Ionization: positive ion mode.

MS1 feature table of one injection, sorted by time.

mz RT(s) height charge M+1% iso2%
256.950 43 4.5e1 - - -
441.883 43 3.6e1 - - -
555.860 43 3.6e1 - - -
612.891 43 3.6e1 - - -
123.044 43 3.4e1 - - -
105.007 43 3.3e1 - - -
116.990 43 3.3e1 - - -
611.891 43 2.7e1 - - -
584.896 43 2.6e1 - - -
110.268 43 2.4e1 - - -
754.861 43 2.4e1 - - -
451.907 43 2.3e1 - - -
224.907 43 2.1e1 - - -
675.816 43 1.4e1 - - -
501.881 43 1.4e1 - - -
526.906 43 4.7e1 - - -
263.942 43 4.1e1 - - -
153.036 43 2.5e1 - - -
728.858 43 1.8e1 - - -
582.903 43 1.8e1 - - -
770.827 43 1.3e1 - - -
257.946 43 1.3e1 - - -
496.919 44 2.6e1 - - -
272.950 44 2.2e1 - - -
130.024 44 2.2e1 - - -
328.899 44 1.4e1 - - -
210.888 48 4.9e1 - - -
116.036 50 2.9e1 - - -
120.068 51 4.8e1 - - -
131.056 51 4.7e1 - - -
298.997 51 3.7e1 - - -
118.090 52 3.3e1 - - -
177.064 52 2.7e1 - - -
203.060 53 4.9e1 - - -
249.042 53 4.7e1 - - -
255.115 54 2.6e1 - - -
166.920 54 1.7e1 - - -
652.244 56 4.4e1 - - -
1227.374 56 4.1e1 - - -
1027.371 56 4.1e1 - - -
112.053 56 3.6e1 - - -
1210.399 56 3.3e1 - - -
115.041 56 3.2e1 - - -
177.067 56 2.5e1 - - -
448.171 56 4.9e1 - - -
883.762 56 3.8e1 - - -
219.102 56 3.3e1 - - -
1080.296 56 3.1e1 - - -
696.228 56 2.9e1 - - -
106.054 56 2.2e1 - - -
174.081 57 4.8e1 - - -
161.094 57 4.4e1 - - -
514.137 57 4.2e1 - - -
558.087 57 4.2e1 - - -
1081.275 57 2.2e1 - - -
643.179 57 4.8e1 - - -
293.072 57 4.6e1 - - -
322.089 57 3.5e1 - - -
475.183 57 2.8e1 - - -
726.216 57 2.6e1 - - -
133.061 57 2.5e1 - - -
265.020 57 2.4e1 - - -
776.118 58 4.7e1 - - -
1139.258 58 3.8e1 - - -
836.137 58 4.3e1 - - -
1543.341 58 4.1e1 - - -
247.049 58 2.1e1 - - -
1201.241 59 4.7e1 - - -
397.046 59 2.7e1 - - -
501.042 59 2.0e1 - - -
229.162 59 1.9e1 - - -
860.138 59 2.5e1 - - -
519.022 59 2.4e1 - - -
494.022 59 1.9e1 - - -
105.113 59 1.4e1 - - -
777.119 60 2.8e1 - - -
306.013 60 2.0e1 - - -
361.944 60 1.9e1 - - -
935.124 60 1.2e1 - - -
531.067 61 2.9e1 - - -
265.016 61 1.4e1 - - -
134.048 61 2.9e1 - - -
275.997 62 4.6e1 - - -
141.961 62 1.5e1 - - -
276.127 62 1.4e1 - - -
432.174 62 1.3e1 - - -
497.028 63 1.2e1 - - -
306.009 63 2.1e1 - - -
175.123 64 1.7e1 - - -
265.020 64 1.4e1 - - -
495.027 65 3.1e1 - - -
133.064 65 1.3e1 - - -
130.976 65 9.1e0 - - -
285.924 66 9.1e0 - - -
247.049 67 1.6e1 - - -
102.055 67 1.4e1 - - -
169.017 67 3.1e1 - - -
138.060 67 1.7e1 - - -
141.965 67 1.7e1 - - -
322.976 68 3.0e1 - - -
321.967 68 2.8e1 - - -
307.078 69 1.8e1 - - -
205.959 69 1.6e1 - - -
244.991 69 1.2e1 - - -
613.164 69 1.2e1 - - -
286.932 69 1.2e1 - - -
157.018 71 1.5e1 - - -
113.968 71 2.4e1 - - -
363.002 72 3.6e1 - - -
396.035 72 2.7e1 - - -
276.127 72 3.6e1 - - -
276.000 72 2.7e1 - - -
128.952 73 1.9e1 - - -
130.971 73 2.1e1 - - -
158.970 74 2.3e1 - - -
543.143 76 2.3e1 - - -
143.965 76 1.3e1 - - -
130.052 76 2.8e1 - - -
128.079 76 1.1e1 - - -
233.994 76 1.0e1 - - -
152.061 77 4.5e1 - - -
174.081 77 1.7e1 - - -
130.052 78 2.8e1 - - -
115.046 79 1.0e1 - - -
136.064 79 4.3e1 - - -
219.108 79 4.1e1 - - -
134.052 80 1.0e1 - - -
130.972 80 2.3e1 - - -
243.001 81 1.6e1 - - -
141.962 81 4.6e1 - - -
396.048 81 1.6e1 - - -
111.032 81 1.0e1 - - -
147.083 81 9.1e0 - - -
130.057 82 1.9e1 - - -
307.076 83 2.0e1 - - -
134.041 83 1.6e1 - - -
145.016 83 1.3e1 - - -
364.075 83 1.3e1 - - -
104.058 84 2.9e1 - - -
231.007 84 1.3e1 - - -
302.973 84 9.1e0 - - -
269.970 84 2.5e1 - - -
104.107 84 2.1e1 - - -
335.955 84 1.4e1 - - -
152.058 84 1.1e1 - - -
191.021 85 1.6e1 - - -
123.060 85 1.6e1 - - -
175.028 85 1.8e1 - - -
271.967 85 1.6e1 - - -
135.028 85 1.2e1 - - -
435.974 86 2.2e1 - - -
453.971 86 1.4e1 - - -
314.970 86 1.1e1 - - -
242.998 86 4.4e1 - - -
145.013 86 1.2e1 - - -
307.085 87 3.0e1 - - -
158.969 87 3.4e1 - - -
407.995 87 1.2e1 - - -
381.090 88 3.2e1 - - -
143.036 89 2.4e1 - - -
125.026 89 2.4e1 - - -
113.026 90 3.5e1 - - -
191.975 90 1.0e1 - - -
281.059 90 9.5e0 - - -
227.022 90 2.8e1 - - -
104.109 90 2.2e1 - - -
228.059 90 1.7e1 - - -
141.020 91 2.0e1 - - -
405.986 91 1.8e1 - - -
381.083 91 2.9e1 - - -
589.073 91 1.6e1 - - -
143.965 91 1.1e1 - - -
588.068 91 1.0e1 - - -
158.007 92 9.1e0 - - -
409.025 92 2.3e1 - - -
322.002 92 1.6e1 - - -
291.964 92 1.5e1 - - -
144.069 92 1.4e1 - - -
189.965 92 9.1e0 - - -
111.013 93 2.8e1 - - -
381.089 93 2.6e1 - - -
157.017 93 2.5e1 - - -
147.035 93 2.0e1 - - -
394.987 93 1.8e1 - - -
215.023 93 1.8e1 - - -
104.110 93 1.5e1 - - -
175.030 93 1.1e1 - - -
438.982 93 4.6e1 - - -
201.963 93 3.4e1 - - -
366.999 93 1.8e1 - - -
248.041 93 1.3e1 - - -
111.008 94 3.0e1 - - -
186.961 96 1.7e1 - - -
158.965 96 4.1e1 - - -
130.971 96 2.7e1 - - -
229.159 96 2.7e1 - - -
141.964 97 4.2e1 - - -
166.069 97 1.3e1 - - -
188.100 97 1.1e1 - - -
156.972 97 9.4e0 - - -
